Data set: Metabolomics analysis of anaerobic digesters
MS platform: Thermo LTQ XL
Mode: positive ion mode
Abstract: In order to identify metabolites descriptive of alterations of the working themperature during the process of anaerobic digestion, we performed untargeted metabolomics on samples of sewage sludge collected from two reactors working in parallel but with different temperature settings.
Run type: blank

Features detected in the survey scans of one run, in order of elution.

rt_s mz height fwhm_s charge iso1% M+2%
32 124.087 6.6e3 5 - - -
33 463.129 1.9e4 4 1 37 -
33 389.111 1.1e4 5 - - -
33 501.085 8.4e3 4 - - -
33 297.081 6.8e3 3 - - -
34 371.101 2.3e4 5 - - -
34 445.119 1.1e4 5 - - -
34 223.063 5.2e3 4 - - -
35 60.044 2.9e5 8 - - -
35 368.028 3.4e4 13 - - -
35 277.128 1.7e4 4 - - -
35 114.091 1.3e4 16 - - -
35 315.084 7.1e3 4 - - -
36 325.072 6.9e3 16 - - -
36 143.081 5.2e3 6 - - -
37 59.060 1.9e5 6 - - -
37 83.060 2.2e4 31 - - -
37 423.994 1.0e4 11 - - -
37 190.050 5.1e3 15 - - -
38 356.279 1.4e4 4 - - -
38 196.847 5.3e3 16 - - -
39 249.205 9.2e3 7 - - -
40 235.153 7.6e3 7 - - -
41 397.294 9.1e3 13 - - -
41 400.304 4.9e3 6 - - -
42 419.277 5.1e3 7 - - -
43 228.195 2.3e4 7 - - -
44 59.060 1.9e5 9 - - -
44 458.346 2.6e4 8 1 28 -
44 286.106 1.2e4 26 - - -
45 207.159 4.5e4 5 1 12 -
45 438.378 2.5e4 6 1 27 -
45 452.394 1.5e4 5 - - -
45 224.185 9.6e3 7 - - -
45 204.903 5.6e3 8 - - -
46 424.363 1.7e4 5 - - -
46 207.124 6.1e3 5 - - -
47 502.373 4.0e4 4 - - -
47 144.982 3.5e4 9 - - -
47 172.133 3.2e4 5 - - -
48 164.110 3.5e5 4 - - -
48 251.185 1.3e5 4 - - -
48 193.143 1.2e5 4 - - -
48 526.430 9.6e4 3 1 25 -
48 482.404 6.8e4 4 1 29 -
48 570.456 6.1e4 3 - - -
48 512.414 5.8e4 4 - - -
48 273.167 4.2e4 3 - - -
48 468.389 3.7e4 4 - - -
48 540.445 3.2e4 5 - - -
48 166.097 2.8e4 6 - - -
48 143.081 2.6e4 3 - - -
48 496.419 2.3e4 3 - - -
48 713.068 8.0e3 5 - - -
48 82.052 6.1e3 20 - - -
49 284.221 7.7e4 4 - - -
49 165.109 5.7e4 6 - - -
49 244.190 4.6e4 6 - - -
49 556.440 3.0e4 3 - - -
49 614.482 2.7e4 7 - - -
49 325.073 2.4e4 5 - - -
49 96.921 2.3e4 5 - - -
49 114.091 2.1e4 17 - - -
49 600.466 2.1e4 3 - - -
50 118.086 6.9e4 6 - - -
50 290.268 3.9e4 4 - - -
50 246.206 3.2e4 10 - - -
50 117.113 9.3e3 5 - - -
50 178.124 6.7e3 7 - - -
50 269.101 6.3e3 8 - - -
50 95.060 6.0e3 25 - - -
51 123.091 1.4e5 7 1 6 -
51 140.001 3.0e4 8 - - -
51 181.028 2.8e4 9 - - -
51 176.139 2.6e4 5 - - -
51 192.141 1.5e4 6 - - -
51 170.128 9.0e3 11 - - -
51 212.086 5.7e3 13 - - -
51 358.367 9.2e4 5 1 24 -
51 274.273 2.2e4 18 - - -
51 164.113 2.0e4 7 - - -
51 200.022 1.9e4 7 - - -
51 204.994 1.3e4 13 - - -
51 399.358 1.0e4 6 - - -
51 213.113 8.7e3 6 - - -
51 164.116 8.0e3 8 - - -
51 164.171 7.6e3 10 - - -
51 261.130 5.6e3 9 - - -
51 354.336 5.5e3 5 - - -
51 300.201 5.2e3 10 - - -
52 356.352 5.4e4 6 1 22 -
52 419.276 8.9e3 17 - - -
52 319.136 6.9e3 4 - - -
52 222.185 6.2e3 6 - - -
52 206.992 5.4e3 15 - - -
52 82.970 5.1e3 6 - - -
52 231.120 5.0e3 6 - - -
52 164.079 4.9e3 10 - - -
53 330.336 7.2e4 6 1 22 -
53 101.071 7.1e4 11 - - -
53 124.086 3.4e4 11 - - -
53 163.968 1.6e4 13 - - -
53 288.289 7.7e3 10 - - -
54 130.158 7.2e4 15 - - -
54 328.320 4.1e4 8 1 19 -
54 435.250 5.6e3 17 - - -
55 258.279 6.2e3 14 - - -
55 104.107 5.4e3 10 - - -
56 302.305 1.0e5 6 1 20 -
56 81.044 9.7e3 10 - - -
56 316.321 8.9e3 9 - - -
56 80.948 6.4e3 18 - - -
56 56.049 6.0e3 28 - - -
57 104.992 7.4e4 6 - - -
57 120.966 5.6e4 6 - - -
57 372.347 3.5e4 9 1 23 -
57 136.940 2.6e4 12 - - -
57 186.995 7.2e3 5 - - -
57 95.024 5.3e3 15 - - -
58 88.075 2.9e5 6 - - -
58 112.895 5.8e4 9 - - -
58 370.331 2.8e4 11 1 25 -
58 96.921 2.1e4 8 - - -
58 114.091 1.8e4 54 - - -
58 114.892 1.1e4 8 - - -
58 98.918 7.0e3 11 - - -
58 399.999 6.0e3 14 - - -
59 194.854 2.1e4 5 - - -
59 123.941 1.5e4 8 - - -
59 382.028 1.4e4 8 - - -
59 153.063 1.4e4 10 - - -
59 178.880 1.3e4 6 - - -
59 326.305 9.0e3 7 - - -
59 409.047 6.2e3 8 - - -
59 107.967 5.7e3 9 - - -
59 384.025 5.3e3 10 - - -
60 308.095 9.5e4 11 1 9 7
60 182.948 1.6e4 7 - - -
60 123.940 1.4e4 13 - - -
60 81.520 6.7e3 14 - - -
61 553.208 2.1e4 5 - - -
61 286.106 1.9e4 10 - - -
61 286.122 1.8e4 5 - - -
61 398.002 1.6e4 11 - - -
61 571.219 1.2e4 10 - - -
61 364.090 1.2e4 10 - - -
61 165.965 8.5e3 13 - - -
61 425.020 8.3e3 8 - - -
61 593.200 7.9e3 7 - - -
62 287.116 1.5e5 26 1 9 5
62 288.109 8.6e4 24 1 10 -
62 189.052 4.1e4 31 - - -
62 112.895 2.9e4 16 - - -
62 111.066 2.6e4 29 - - -
62 139.914 2.4e4 12 - - -
62 609.174 2.2e4 6 - - -
62 166.974 1.6e4 25 - - -
62 286.101 1.1e4 10 - - -
62 180.950 1.0e4 11 - - -
62 391.224 7.8e3 28 - - -
62 114.893 7.6e3 13 - - -
62 239.106 6.1e3 9 - - -
62 66.148 5.7e3 57 - - -
62 264.951 5.6e3 6 - - -
62 89.070 5.1e3 7 - - -
62 173.078 5.2e4 10 - - -
62 217.104 3.4e4 20 - - -
62 105.042 1.3e4 13 - - -
62 131.081 6.4e3 12 - - -
62 286.254 5.5e3 34 - - -
63 268.103 1.9e4 29 - - -
63 286.097 7.7e3 9 - - -
63 309.098 6.5e3 9 - - -
63 375.250 6.5e3 16 - - -
64 286.120 1.8e4 12 - - -
64 224.185 7.3e3 10 - - -
64 113.045 6.7e3 38 - - -
65 286.130 7.3e3 6 - - -
65 286.127 6.5e3 8 - - -
65 285.973 5.2e3 36 - - -
66 182.948 3.6e4 6 - - -
66 83.060 2.7e4 43 - - -
66 118.086 1.1e4 10 - - -
66 168.933 8.3e3 17 - - -
66 112.050 7.3e3 11 - - -
66 95.060 7.2e3 13 - - -
66 125.070 6.6e3 16 - - -
66 100.112 6.2e3 23 - - -
66 215.125 5.2e3 21 - - -
68 64.015 2.5e5 5 - - -
69 268.097 1.9e4 21 - - -
70 60.044 2.3e5 4 - - -
70 95.024 4.9e3 15 - - -
71 182.948 2.3e4 13 - - -
71 233.078 1.7e4 46 - - -
71 105.042 1.5e4 16 - - -
71 165.113 1.1e4 10 - - -
71 251.185 5.1e3 41 - - -
72 59.060 3.0e5 3 - - -
72 286.100 6.4e3 17 - - -
73 269.101 5.2e3 8 - - -
74 140.001 6.1e3 6 - - -
74 112.050 5.2e3 11 - - -
75 59.060 3.1e5 5 - - -
75 136.062 9.2e3 8 - - -
76 198.922 1.1e4 22 - - -
78 286.108 1.3e4 19 - - -
78 286.123 9.3e3 19 - - -
78 89.059 5.2e3 6 - - -
78 59.060 3.1e5 7 - - -
78 60.044 2.8e5 7 - - -
78 325.072 9.5e3 5 - - -
79 151.096 1.2e5 31 1 4 -
80 60.044 3.0e5 8 - - -
80 168.122 4.6e4 32 - - -
80 206.024 5.4e3 7 - - -
82 59.060 3.3e5 7 - - -
82 100.112 5.8e3 38 - - -
83 325.072 1.3e4 31 - - -
83 89.079 7.3e3 24 - - -
83 227.127 6.6e3 16 - - -
84 60.044 2.6e5 7 - - -
84 196.125 7.9e3 52 - - -
84 82.052 6.5e3 7 - - -
86 268.098 7.2e3 7 - - -
86 380.337 5.4e3 12 - - -
86 435.250 5.3e3 33 - - -
87 60.044 2.7e5 4 - - -
88 81.044 8.3e3 25 - - -
88 112.050 5.5e3 18 - - -
89 60.044 2.8e5 9 1 2 -
89 195.122 1.4e5 47 - - -
89 286.128 5.1e3 23 - - -
90 118.086 1.1e4 12 - - -
94 286.121 9.9e3 8 - - -
97 212.149 2.0e4 47 - - -
97 286.107 1.2e4 31 - - -
98 122.096 8.1e3 7 - - -
99 165.113 6.6e3 23 - - -
100 268.097 1.3e4 17 - - -
101 182.948 1.9e4 20 - - -
101 104.992 1.5e4 4 - - -
101 120.966 9.1e3 36 - - -
104 105.042 8.1e3 21 - - -
104 459.349 5.3e3 37 - - -
105 83.060 2.6e4 10 - - -
105 439.382 5.8e3 20 - - -
106 112.050 6.1e3 23 - - -
107 89.079 9.0e3 10 - - -
107 326.068 7.9e3 34 - - -
109 165.113 7.3e3 19 - - -
109 206.024 5.9e3 45 - - -
110 60.044 3.1e5 6 - - -
110 277.104 5.7e3 68 - - -
110 67.029 5.4e3 8 - - -
111 288.117 7.2e3 19 - - -
112 286.108 1.5e4 5 - - -
112 206.900 6.7e3 40 - - -
113 88.074 6.2e3 8 - - -
115 164.110 1.5e5 7 - - -
115 104.992 8.0e3 14 - - -
116 60.044 3.3e5 9 - - -
116 289.113 6.2e3 31 - - -
117 83.060 1.3e4 17 - - -
117 325.072 1.1e4 13 - - -
118 246.206 5.5e3 11 - - -
119 105.042 1.3e4 54 - - -
119 82.052 5.4e3 24 - - -
119 64.015 3.5e5 4 1 3 -
119 96.921 9.1e3 24 - - -
119 206.901 5.7e3 9 - - -
119 364.342 5.2e3 56 - - -
120 165.113 7.9e3 4 - - -
120 100.112 6.5e3 30 - - -
121 415.324 7.6e3 25 - - -
121 204.903 6.8e3 23 - - -
121 95.024 4.9e3 11 - - -
122 171.149 8.1e4 15 - - -
122 114.091 1.5e4 28 - - -
123 164.110 1.6e5 7 - - -
123 123.092 6.5e3 10 - - -
124 244.190 8.2e3 9 - - -
124 375.250 5.5e3 7 - - -
124 224.185 5.0e3 41 - - -
126 165.113 8.9e3 6 - - -
126 82.052 6.7e3 7 - - -
128 286.108 1.3e4 5 - - -
129 288.117 8.0e3 21 - - -
129 208.897 5.1e3 69 - - -
130 112.896 1.1e4 13 - - -
131 60.044 2.8e5 10 1 2 -
132 164.110 1.5e5 12 - - -
132 118.086 1.0e4 11 - - -
133 239.148 1.8e4 69 - - -
133 143.081 1.0e4 22 - - -
133 251.185 5.6e3 38 - - -
134 60.044 3.4e5 11 1 2 -
134 326.066 9.7e3 6 - - -
134 325.072 9.4e3 12 - - -
136 256.175 1.1e4 43 - - -
138 286.107 1.1e4 29 - - -
138 83.060 1.0e4 13 - - -
139 268.097 1.1e4 22 - - -
139 325.072 8.8e3 20 - - -
139 210.993 8.4e3 16 - - -
140 286.122 9.0e3 13 - - -
140 252.019 7.7e3 58 - - -
140 288.116 1.0e4 5 - - -
143 96.921 9.0e3 23 - - -
143 104.992 6.7e3 11 - - -
143 325.069 6.7e3 10 - - -
144 164.110 1.5e5 15 - - -
144 152.959 9.5e3 4 - - -
144 104.992 8.9e3 7 - - -
144 168.933 8.3e3 10 - - -
144 459.350 5.4e3 30 - - -
145 326.066 7.8e3 42 - - -
148 60.044 3.5e5 9 - - -
148 59.060 2.4e5 9 - - -
148 101.071 2.1e4 15 - - -
148 182.948 1.7e4 30 - - -
148 397.294 8.3e3 10 - - -
148 239.105 7.2e3 6 - - -
148 276.988 5.3e3 9 - - -
149 83.060 1.3e4 16 - - -
149 114.091 1.2e4 14 - - -
149 81.044 6.2e3 32 - - -
151 244.190 7.0e3 46 - - -
154 118.086 8.0e3 9 - - -
156 286.108 1.2e4 18 - - -
157 287.116 7.5e4 92 - - -
157 286.120 1.3e4 24 - - -
157 122.096 6.6e3 7 - - -
158 111.066 1.7e4 10 - - -
158 212.820 1.0e4 12 - - -
159 114.091 1.6e4 33 - - -
159 286.123 6.3e3 12 - - -
159 207.124 5.1e3 12 - - -
160 325.072 9.8e3 10 - - -
160 113.045 6.5e3 35 - - -
161 120.966 7.3e3 31 - - -
162 377.325 5.8e3 55 - - -
167 95.024 5.1e3 32 - - -
168 268.103 1.3e4 39 - - -
168 268.097 1.2e4 11 - - -
168 570.456 6.5e3 38 - - -
169 171.149 8.7e4 69 - - -
169 325.072 9.4e3 12 - - -
169 288.117 8.8e3 17 - - -
170 286.107 1.3e4 26 - - -
171 165.109 5.9e3 36 - - -
172 164.110 1.3e5 6 - - -
172 81.044 6.5e3 21 - - -
173 268.103 1.0e4 18 - - -
174 60.044 3.2e5 11 - - -
174 168.068 6.4e3 33 - - -
175 540.446 5.9e3 24 - - -
176 206.024 5.7e3 61 - - -
177 59.060 1.8e5 5 - - -
178 120.966 8.9e3 11 - - -
178 326.068 8.5e3 77 - - -
179 172.133 5.9e3 65 - - -
180 60.044 3.6e5 22 - - -
180 59.060 2.3e5 5 - - -
181 286.120 1.2e4 38 - - -
181 96.921 8.1e3 19 - - -
182 60.044 3.0e5 6 - - -
183 59.060 2.2e5 9 - - -
183 164.110 1.2e5 39 1 6 -
183 182.948 2.0e4 12 - - -
184 105.042 1.1e4 34 - - -
184 289.113 5.9e3 30 - - -
185 114.091 1.9e4 28 - - -
187 350.326 8.5e3 93 - - -
188 325.072 9.7e3 26 - - -
188 286.108 8.5e3 13 - - -
188 112.896 8.1e3 15 - - -
188 112.050 6.6e3 32 - - -
190 571.220 6.1e3 5 - - -
192 123.092 7.9e3 19 - - -
193 81.044 6.9e3 14 - - -
193 364.342 6.0e3 29 - - -
194 112.050 6.1e3 26 - - -
196 59.060 2.0e5 11 1 2 -
197 397.294 7.5e3 16 - - -
197 286.122 7.1e3 13 - - -
198 100.112 5.8e3 27 - - -
202 114.091 1.0e4 8 - - -
204 165.113 6.3e3 24 - - -
206 300.201 1.0e4 17 - - -
207 59.060 2.0e5 5 - - -
207 325.069 6.1e3 11 - - -
207 82.052 6.0e3 32 - - -
208 60.044 3.4e5 5 - - -
208 80.993 7.0e3 23 - - -
208 81.044 6.3e3 20 - - -
209 377.326 7.4e3 21 - - -
210 104.992 8.8e3 10 - - -
210 123.940 5.4e3 13 - - -
211 286.108 1.5e4 13 - - -
